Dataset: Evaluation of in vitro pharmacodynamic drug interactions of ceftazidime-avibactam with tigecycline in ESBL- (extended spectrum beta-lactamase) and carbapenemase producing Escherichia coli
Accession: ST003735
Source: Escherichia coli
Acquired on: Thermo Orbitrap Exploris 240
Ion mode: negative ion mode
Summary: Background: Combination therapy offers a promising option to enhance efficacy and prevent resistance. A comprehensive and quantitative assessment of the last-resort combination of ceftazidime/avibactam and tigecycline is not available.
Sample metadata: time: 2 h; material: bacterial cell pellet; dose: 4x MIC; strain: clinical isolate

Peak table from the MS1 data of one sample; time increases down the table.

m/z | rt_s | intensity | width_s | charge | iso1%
141.017 | 865 | 1.9e6 | 3 | - | -
146.966 | 866 | 6.8e5 | 3 | - | -
260.078 | 866 | 8.1e4 | 6 | - | -
141.017 | 867 | 1.9e6 | 6 | - | -
156.991 | 867 | 3.6e5 | 6 | - | -
106.041 | 869 | 9.5e4 | 3 | - | -
156.991 | 871 | 3.6e5 | 8 | - | -
444.056 | 871 | 1.5e5 | 22 | - | -
65.015 | 873 | 1.9e5 | 11 | - | -
179.038 | 873 | 1.6e5 | 9 | - | -
133.014 | 873 | 1.9e6 | 20 | - | -
116.929 | 873 | 4.0e5 | 12 | - | -
83.025 | 873 | 4.0e5 | 5 | - | -
134.895 | 873 | 3.6e5 | 16 | - | -
611.145 | 874 | 1.4e5 | 7 | 1 | 27
273.883 | 874 | 7.2e4 | 11 | - | -
194.906 | 874 | 1.8e6 | 9 | - | -
195.906 | 874 | 2.5e5 | 10 | 1 | 10
305.069 | 874 | 1.7e5 | 7 | 2 | 28
235.954 | 875 | 2.4e5 | 45 | - | -
136.892 | 875 | 1.2e5 | 16 | - | -
192.912 | 875 | 8.4e4 | 10 | - | -
166.975 | 876 | 5.7e5 | 7 | 1 | 3
191.020 | 876 | 2.5e5 | 9 | 1 | 7
463.999 | 876 | 7.3e4 | 9 | 1 | 21
442.018 | 876 | 8.3e5 | 9 | 1 | 12
78.959 | 876 | 4.0e5 | 7 | - | -
205.036 | 876 | 1.4e5 | 10 | 1 | 9
155.002 | 877 | 6.8e5 | 21 | - | -
482.962 | 877 | 1.9e5 | 11 | - | -
83.025 | 878 | 3.8e5 | 4 | - | -
133.014 | 879 | 2.2e6 | 13 | - | -
246.062 | 879 | 6.3e5 | 8 | 1 | 11
228.052 | 879 | 2.7e5 | 8 | 1 | 9
73.030 | 879 | 4.7e5 | 14 | - | -
172.958 | 880 | 8.5e5 | 24 | - | -
319.206 | 880 | 9.6e4 | 8 | - | -
227.101 | 881 | 3.6e5 | 9 | 1 | 9
319.064 | 881 | 3.0e5 | 8 | 1 | 7
233.122 | 881 | 2.7e5 | 10 | - | -
325.084 | 881 | 2.4e5 | 7 | - | -
154.948 | 881 | 1.8e5 | 18 | - | -
243.075 | 881 | 1.3e5 | 9 | 1 | 12
173.958 | 881 | 7.4e4 | 23 | 1 | 18
196.994 | 881 | 3.3e5 | 13 | - | -
150.115 | 881 | 2.3e5 | 8 | - | -
232.925 | 881 | 2.1e5 | 29 | - | -
230.076 | 881 | 1.4e5 | 8 | 1 | 12
160.082 | 881 | 1.3e5 | 10 | - | -
203.057 | 881 | 9.8e4 | 13 | - | -
209.077 | 881 | 8.7e4 | 11 | - | -
146.102 | 882 | 4.6e5 | 8 | 1 | 3
249.095 | 882 | 9.0e4 | 10 | - | -
314.931 | 882 | 8.7e4 | 41 | - | -
117.019 | 883 | 2.2e5 | 10 | - | -
131.035 | 883 | 1.2e5 | 8 | - | -
236.096 | 883 | 9.5e4 | 9 | - | -
73.030 | 884 | 4.6e5 | 13 | - | -
83.025 | 884 | 3.8e5 | 5 | - | -
156.991 | 884 | 3.3e5 | 6 | - | -
179.038 | 885 | 1.6e5 | 35 | - | -
146.966 | 886 | 9.0e5 | 17 | - | -
65.015 | 886 | 1.9e5 | 17 | - | -
61.018 | 886 | 1.9e6 | 3 | - | -
155.002 | 886 | 6.9e5 | 4 | - | -
346.027 | 888 | 7.3e4 | 29 | - | -
579.027 | 890 | 5.9e5 | 6 | 1 | 19
289.010 | 890 | 1.3e5 | 5 | 2 | 18
601.009 | 890 | 1.1e5 | 6 | 1 | 16
402.995 | 891 | 1.7e5 | 8 | 1 | 9
141.017 | 892 | 1.8e6 | 4 | - | -
133.014 | 895 | 1.1e6 | 6 | - | -
146.966 | 895 | 8.7e5 | 7 | - | -
61.018 | 895 | 1.9e6 | 6 | - | -
133.014 | 896 | 1.1e6 | 2 | - | -
83.025 | 898 | 4.5e5 | 12 | - | -
106.041 | 898 | 2.7e5 | 2 | - | -
278.001 | 899 | 2.1e5 | 49 | - | -
156.991 | 901 | 3.6e5 | 7 | - | -
313.931 | 901 | 2.5e5 | 19 | - | -
288.909 | 901 | 1.1e5 | 23 | - | -
355.978 | 901 | 8.7e4 | 29 | - | -
763.696 | 903 | 7.6e4 | 6 | 2 | 48
83.025 | 903 | 3.9e5 | 2 | - | -
66.186 | 903 | 2.5e5 | 4 | - | -
286.912 | 903 | 2.2e5 | 39 | - | -
66.241 | 903 | 9.9e4 | 4 | - | -
116.929 | 904 | 4.0e5 | 29 | - | -
133.014 | 905 | 1.8e6 | 9 | - | -
83.025 | 906 | 5.1e5 | 12 | - | -
106.041 | 906 | 1.2e5 | 2 | - | -
61.018 | 907 | 2.1e6 | 10 | - | -
644.610 | 907 | 1.1e5 | 10 | - | -
133.014 | 908 | 1.9e6 | 4 | - | -
155.002 | 908 | 8.0e5 | 22 | - | -
65.015 | 908 | 1.9e5 | 14 | - | -
191.020 | 908 | 1.4e6 | 3 | 1 | 9
625.632 | 908 | 4.3e5 | 11 | 2 | 54
617.645 | 909 | 4.3e5 | 11 | 2 | 47
636.623 | 909 | 2.5e5 | 12 | 1 | 25
119.017 | 909 | 2.2e5 | 108 | - | -
136.892 | 909 | 2.1e5 | 12 | - | -
628.636 | 909 | 1.7e5 | 11 | 2 | 60
111.020 | 909 | 1.0e5 | 368 | - | -
655.642 | 909 | 8.2e4 | 10 | 2 | 55
166.975 | 909 | 7.3e4 | 5 | - | -
614.641 | 909 | 7.8e5 | 9 | 2 | 55
134.895 | 909 | 6.2e5 | 13 | - | -
66.241 | 909 | 3.7e5 | 7 | - | -
306.077 | 909 | 2.9e5 | 9 | 1 | 12
236.988 | 909 | 1.8e5 | 6 | - | -
129.019 | 909 | 1.8e5 | 6 | - | -
633.619 | 909 | 1.2e5 | 7 | 2 | 50
133.992 | 909 | 1.1e5 | 16 | - | -
61.018 | 910 | 2.2e6 | 4 | - | -
606.654 | 910 | 1.6e6 | 9 | 2 | 47
66.186 | 910 | 7.5e5 | 4 | - | -
205.035 | 910 | 7.1e5 | 7 | 1 | 9
158.939 | 910 | 1.3e5 | 36 | - | -
133.014 | 911 | 1.8e6 | 7 | - | -
106.041 | 911 | 1.5e5 | 2 | - | -
637.125 | 911 | 1.2e5 | 11 | - | -
173.009 | 911 | 8.2e4 | 6 | - | -
222.968 | 911 | 7.1e4 | 14 | - | -
73.030 | 911 | 4.8e5 | 23 | - | -
220.971 | 911 | 1.8e5 | 15 | - | -
848.747 | 911 | 7.4e4 | 7 | 1 | 30
194.906 | 912 | 2.2e6 | 19 | - | -
141.017 | 913 | 1.9e6 | 14 | - | -
844.722 | 913 | 2.2e5 | 7 | 2 | 77
61.018 | 913 | 2.1e6 | 4 | - | -
65.015 | 914 | 2.7e5 | 26 | - | -
146.966 | 917 | 5.5e5 | 3 | - | -
61.018 | 918 | 2.0e6 | 2 | - | -
141.017 | 918 | 1.8e6 | 4 | - | -
146.966 | 919 | 5.7e5 | 12 | - | -
61.018 | 919 | 1.9e6 | 6 | - | -
194.906 | 921 | 1.3e6 | 5 | - | -
155.002 | 921 | 7.1e5 | 8 | - | -
141.017 | 922 | 1.8e6 | 11 | - | -
179.038 | 924 | 1.5e5 | 24 | - | -
60.018 | 925 | 7.6e4 | 3 | - | -
61.018 | 926 | 1.9e6 | 3 | - | -
860.220 | 926 | 7.4e4 | 7 | 2 | 54
438.584 | 926 | 1.2e5 | 10 | 2 | 37
237.871 | 928 | 1.3e5 | 14 | - | -
242.873 | 928 | 8.8e4 | 14 | - | -
236.871 | 928 | 8.0e4 | 15 | - | -
240.871 | 928 | 2.2e5 | 13 | - | -
162.894 | 928 | 1.6e5 | 14 | - | -
238.870 | 928 | 1.4e5 | 13 | - | -
234.872 | 928 | 1.2e5 | 14 | - | -
159.894 | 928 | 1.1e5 | 12 | - | -
156.991 | 929 | 3.4e5 | 6 | - | -
239.872 | 929 | 8.3e4 | 13 | - | -
160.893 | 929 | 1.0e5 | 13 | - | -
156.895 | 929 | 8.6e4 | 13 | - | -
560.145 | 931 | 2.5e5 | 8 | 2 | 47
194.906 | 931 | 1.5e6 | 11 | - | -
60.018 | 931 | 8.2e4 | 4 | - | -
61.018 | 935 | 1.9e6 | 12 | - | -
141.017 | 935 | 1.8e6 | 6 | - | -
83.025 | 935 | 4.0e5 | 14 | - | -
481.978 | 935 | 1.6e5 | 13 | - | -
61.018 | 936 | 1.8e6 | 4 | - | -
141.017 | 937 | 1.7e6 | 4 | - | -
432.559 | 937 | 4.7e5 | 21 | 1 | 5
382.551 | 938 | 2.9e5 | 36 | - | -
156.991 | 940 | 3.6e5 | 10 | - | -
155.002 | 940 | 7.1e5 | 7 | - | -
433.061 | 941 | 1.4e5 | 18 | - | -
141.017 | 941 | 1.8e6 | 3 | - | -
133.014 | 941 | 9.0e5 | 6 | - | -
179.038 | 941 | 1.6e5 | 30 | - | -
83.025 | 942 | 4.5e5 | 12 | - | -
156.991 | 943 | 3.6e5 | 6 | - | -
383.053 | 943 | 8.5e4 | 23 | - | -
61.018 | 946 | 2.0e6 | 3 | - | -
133.014 | 946 | 9.9e5 | 5 | - | -
524.626 | 946 | 5.8e5 | 6 | 2 | 43
194.906 | 946 | 1.5e6 | 23 | - | -
252.979 | 946 | 1.7e5 | 154 | - | -
73.030 | 948 | 4.6e5 | 29 | - | -
156.991 | 948 | 3.5e5 | 7 | - | -
141.017 | 949 | 1.8e6 | 12 | - | -
133.014 | 949 | 1.0e6 | 11 | - | -
247.990 | 949 | 9.6e4 | 58 | - | -
61.018 | 950 | 1.8e6 | 3 | - | -
668.165 | 950 | 2.4e5 | 5 | 3 | 78
83.025 | 951 | 4.3e5 | 5 | - | -
155.002 | 951 | 7.6e5 | 11 | - | -
250.982 | 951 | 4.4e5 | 162 | - | -
278.001 | 952 | 2.5e5 | 169 | - | -
61.018 | 953 | 1.9e6 | 3 | - | -
106.041 | 953 | 1.1e5 | 10 | - | -
328.959 | 953 | 8.9e4 | 150 | - | -
61.018 | 954 | 1.8e6 | 3 | - | -
156.991 | 956 | 3.5e5 | 7 | - | -
521.984 | 960 | 1.0e5 | 18 | 1 | 15
355.978 | 961 | 1.1e5 | 168 | - | -
194.906 | 961 | 1.6e6 | 10 | - | -
133.014 | 961 | 1.1e6 | 6 | - | -
156.991 | 961 | 3.5e5 | 4 | - | -
83.025 | 962 | 4.4e5 | 6 | - | -
65.015 | 962 | 1.7e5 | 21 | - | -
141.017 | 963 | 1.8e6 | 6 | - | -
61.018 | 965 | 1.9e6 | 13 | - | -
83.025 | 965 | 4.1e5 | 3 | - | -
83.025 | 968 | 4.2e5 | 11 | - | -
165.020 | 971 | 3.7e5 | 13 | - | -
121.030 | 971 | 1.2e5 | 334 | - | -
61.018 | 972 | 1.8e6 | 3 | - | -
209.934 | 973 | 8.7e4 | 163 | - | -
194.906 | 974 | 2.0e6 | 7 | - | -
116.929 | 974 | 4.9e5 | 66 | - | -
60.019 | 974 | 9.7e4 | 9 | - | -
338.989 | 975 | 1.1e5 | 14 | - | -
65.015 | 976 | 1.9e5 | 8 | - | -
61.018 | 977 | 2.0e6 | 3 | - | -
133.014 | 977 | 1.2e6 | 17 | - | -
311.456 | 977 | 7.2e4 | 26 | 2 | 20
89.024 | 977 | 3.8e5 | 92 | - | -
83.025 | 978 | 4.4e5 | 10 | - | -
156.991 | 978 | 3.0e5 | 4 | - | -
155.002 | 980 | 7.9e5 | 8 | - | -
535.586 | 980 | 8.3e4 | 21 | - | -
286.912 | 980 | 4.2e5 | 161 | - | -
210.932 | 981 | 3.3e5 | 193 | - | -
288.909 | 981 | 1.8e5 | 158 | - | -
65.015 | 981 | 1.7e5 | 5 | - | -
116.929 | 982 | 5.9e5 | 7 | - | -
535.085 | 983 | 2.0e5 | 22 | 1 | 16
141.017 | 984 | 1.5e6 | 17 | - | -
96.970 | 984 | 2.1e5 | 56 | - | -
205.036 | 984 | 1.4e5 | 63 | - | -
391.909 | 984 | 8.7e4 | 135 | - | -
119.017 | 985 | 2.0e5 | 78 | 1 | 6
116.929 | 985 | 5.9e5 | 4 | - | -
156.991 | 987 | 3.2e5 | 6 | - | -
191.020 | 987 | 2.3e5 | 54 | - | -
61.018 | 987 | 1.9e6 | 7 | - | -
208.935 | 988 | 9.0e5 | 199 | - | -
155.002 | 988 | 8.3e5 | 11 | - | -
133.014 | 989 | 1.1e6 | 6 | - | -
60.017 | 991 | 2.3e6 | 2 | 1 | 2
156.991 | 992 | 3.0e5 | 9 | - | -
273.883 | 993 | 1.3e5 | 85 | 1 | 14
116.929 | 993 | 6.5e5 | 12 | - | -
89.024 | 993 | 3.6e5 | 10 | - | -
155.002 | 994 | 8.6e5 | 4 | - | -
272.883 | 995 | 6.2e5 | 101 | - | -
237.953 | 995 | 8.5e4 | 70 | - | -
61.018 | 996 | 1.9e6 | 3 | - | -
133.014 | 996 | 9.2e5 | 23 | - | -
83.025 | 997 | 5.4e5 | 25 | - | -
65.015 | 997 | 2.3e5 | 6 | - | -
106.041 | 997 | 1.9e5 | 9 | - | -
91.030 | 997 | 8.6e4 | 19 | - | -
61.018 | 998 | 1.9e6 | 4 | - | -
60.020 | 998 | 7.8e4 | 4 | - | -
313.931 | 999 | 4.0e5 | 186 | - | -
232.925 | 999 | 3.1e5 | 163 | - | -
350.861 | 999 | 1.0e5 | 71 | - | -
173.958 | 999 | 9.0e4 | 60 | - | -
61.018 | 1000 | 1.9e6 | 5 | - | -
73.030 | 1000 | 4.7e5 | 60 | - | -
65.015 | 1000 | 1.9e5 | 10 | - | -
314.931 | 1001 | 1.4e5 | 133 | 1 | 7
156.991 | 1002 | 2.9e5 | 11 | - | -
60.017 | 1002 | 2.3e6 | 3 | 1 | 3
141.017 | 1003 | 1.4e6 | 5 | - | -
116.929 | 1003 | 6.8e5 | 8 | - | -
179.038 | 1003 | 1.6e5 | 34 | - | -
155.002 | 1005 | 9.3e5 | 12 | - | -
60.017 | 1008 | 2.2e6 | 2 | - | -
61.018 | 1010 | 1.9e6 | 2 | - | -
141.017 | 1010 | 1.4e6 | 6 | - | -
156.991 | 1011 | 2.9e5 | 6 | - | -
106.041 | 1011 | 2.7e5 | 4 | - | -
65.015 | 1011 | 2.6e5 | 5 | - | -
68.014 | 1011 | 1.4e5 | 209 | - | -
91.030 | 1011 | 9.7e4 | 22 | - | -
61.018 | 1012 | 1.9e6 | 5 | - | -
156.991 | 1013 | 2.9e5 | 3 | - | -
179.038 | 1013 | 1.6e5 | 23 | - | -
83.025 | 1014 | 4.6e5 | 4 | - | -
61.018 | 1017 | 1.9e6 | 4 | - | -
156.991 | 1018 | 3.0e5 | 6 | - | -
61.018 | 1020 | 1.9e6 | 9 | - | -
133.014 | 1021 | 7.1e5 | 46 | - | -
116.929 | 1021 | 5.9e5 | 3 | - | -
141.017 | 1022 | 1.4e6 | 11 | - | -
134.895 | 1022 | 2.2e5 | 19 | - | -
61.018 | 1022 | 1.8e6 | 3 | - | -
65.015 | 1025 | 2.4e5 | 13 | - | -
61.018 | 1025 | 1.9e6 | 3 | - | -
106.041 | 1025 | 1.9e5 | 8 | - | -
61.018 | 1029 | 1.9e6 | 9 | - | -
155.002 | 1029 | 9.0e5 | 24 | - | -
173.958 | 1029 | 1.0e5 | 68 | - | -
154.948 | 1030 | 2.0e5 | 111 | - | -
83.025 | 1031 | 5.6e5 | 15 | - | -
91.030 | 1031 | 1.1e5 | 17 | - | -
65.015 | 1032 | 2.5e5 | 7 | - | -
141.017 | 1033 | 1.4e6 | 17 | - | -
61.018 | 1037 | 1.9e6 | 12 | - | -
194.906 | 1039 | 1.8e6 | 12 | - | -
172.958 | 1039 | 1.0e6 | 137 | - | -
116.929 | 1039 | 4.4e5 | 8 | - | -
155.002 | 1040 | 8.7e5 | 20 | - | -
65.015 | 1040 | 2.2e5 | 8 | 1 | 5
83.025 | 1042 | 5.9e5 | 3 | - | -
106.041 | 1042 | 2.5e5 | 4 | - | -
166.984 | 1042 | 2.4e5 | 173 | - | -
116.929 | 1044 | 4.6e5 | 28 | - | -
61.018 | 1045 | 1.8e6 | 3 | - | -
106.041 | 1045 | 2.9e5 | 2 | - | -
65.015 | 1045 | 2.2e5 | 11 | - | -
61.018 | 1048 | 1.9e6 | 4 | - | -
119.017 | 1050 | 2.0e5 | 40 | - | -
61.018 | 1050 | 2.0e6 | 6 | - | -
83.025 | 1051 | 5.0e5 | 6 | - | -
91.030 | 1051 | 1.1e5 | 27 | - | -
203.023 | 1052 | 1.4e5 | 66 | - | -
61.018 | 1054 | 1.8e6 | 2 | - | -
83.025 | 1056 | 5.9e5 | 6 | - | -
65.015 | 1056 | 2.9e5 | 19 | - | -
194.906 | 1057 | 1.6e6 | 7 | - | -
202.026 | 1057 | 1.1e5 | 70 | - | -
201.026 | 1058 | 1.0e6 | 68 | 1 | 7
60.017 | 1058 | 2.3e6 | 3 | - | -
156.991 | 1058 | 3.0e5 | 15 | - | -
194.906 | 1061 | 1.6e6 | 20 | - | -
73.030 | 1062 | 4.5e5 | 21 | - | -
61.018 | 1062 | 1.9e6 | 6 | - | -
89.024 | 1063 | 3.9e5 | 97 | - | -
156.991 | 1063 | 2.9e5 | 4 | - | -
154.948 | 1063 | 1.8e5 | 14 | - | -
61.018 | 1064 | 1.8e6 | 2 | - | -
61.018 | 1065 | 1.9e6 | 5 | - | -
141.017 | 1066 | 1.4e6 | 12 | - | -
83.025 | 1067 | 4.6e5 | 9 | - | -
133.014 | 1067 | 4.1e5 | 14 | - | -
61.018 | 1067 | 1.8e6 | 5 | - | -
83.025 | 1069 | 4.6e5 | 2 | - | -
141.017 | 1073 | 1.2e6 | 12 | - | -
61.018 | 1073 | 1.9e6 | 7 | - | -
121.030 | 1073 | 9.6e4 | 43 | - | -
83.025 | 1078 | 4.9e5 | 9 | - | -
116.973 | 1078 | 7.7e4 | 193 | - | -
65.015 | 1080 | 3.1e5 | 12 | - | -
106.041 | 1080 | 2.7e5 | 7 | - | -
73.030 | 1082 | 5.1e5 | 18 | - | -
61.018 | 1082 | 1.9e6 | 13 | - | -
146.966 | 1083 | 4.8e5 | 19 | - | -
83.025 | 1083 | 5.7e5 | 6 | - | -
65.015 | 1085 | 2.9e5 | 6 | - | -
83.025 | 1087 | 4.9e5 | 5 | - | -
61.018 | 1089 | 1.9e6 | 4 | - | -
194.906 | 1090 | 1.6e6 | 11 | - | -
106.041 | 1091 | 8.7e5 | 2 | 1 | 5
65.015 | 1091 | 5.4e5 | 6 | - | -
109.041 | 1091 | 1.8e5 | 3 | - | -
145.052 | 1091 | 1.1e5 | 3 | - | -
92.026 | 1091 | 9.5e4 | 16 | - | -
107.036 | 1091 | 9.1e4 | 2 | - | -
157.052 | 1091 | 8.7e4 | 4 | - | -
124.052 | 1091 | 8.5e4 | 2 | - | -
155.002 | 1093 | 9.1e5 | 51 | - | -
61.018 | 1094 | 2.0e6 | 9 | - | -
194.906 | 1094 | 1.9e6 | 4 | - | -
235.954 | 1094 | 2.4e5 | 198 | - | -
65.015 | 1096 | 3.0e5 | 5 | - | -
119.017 | 1097 | 2.4e5 | 5 | - | -
167.837 | 1097 | 1.9e5 | 11 | - | -
194.906 | 1098 | 2.3e6 | 4 | - | -
61.018 | 1098 | 2.0e6 | 3 | - | -
60.020 | 1098 | 9.4e4 | 16 | - | -
83.025 | 1100 | 6.0e5 | 4 | - | -
116.929 | 1102 | 5.9e5 | 31 | - | -
73.030 | 1102 | 5.5e5 | 15 | - | -
61.018 | 1102 | 2.0e6 | 3 | - | -
134.895 | 1103 | 2.5e5 | 12 | - | -
61.018 | 1103 | 2.0e6 | 4 | - | -
155.002 | 1104 | 9.0e5 | 6 | - | -
116.929 | 1104 | 6.2e5 | 4 | - | -
141.017 | 1105 | 7.9e5 | 5 | - | -
106.041 | 1105 | 6.0e5 | 4 | - | -
61.018 | 1106 | 2.0e6 | 2 | - | -
83.025 | 1106 | 4.8e5 | 4 | - | -
65.015 | 1106 | 3.6e5 | 5 | - | -
61.018 | 1107 | 2.1e6 | 3 | - | -
83.025 | 1110 | 6.4e5 | 6 | - | -
124.052 | 1110 | 8.8e4 | 4 | - | -
163.063 | 1110 | 8.1e4 | 4 | - | -
145.052 | 1110 | 8.0e4 | 2 | - | -
97.041 | 1110 | 7.7e4 | 4 | - | -
148.052 | 1110 | 7.3e4 | 4 | - | -
61.018 | 1110 | 2.0e6 | 6 | - | -
61.018 | 1112 | 2.0e6 | 3 | - | -
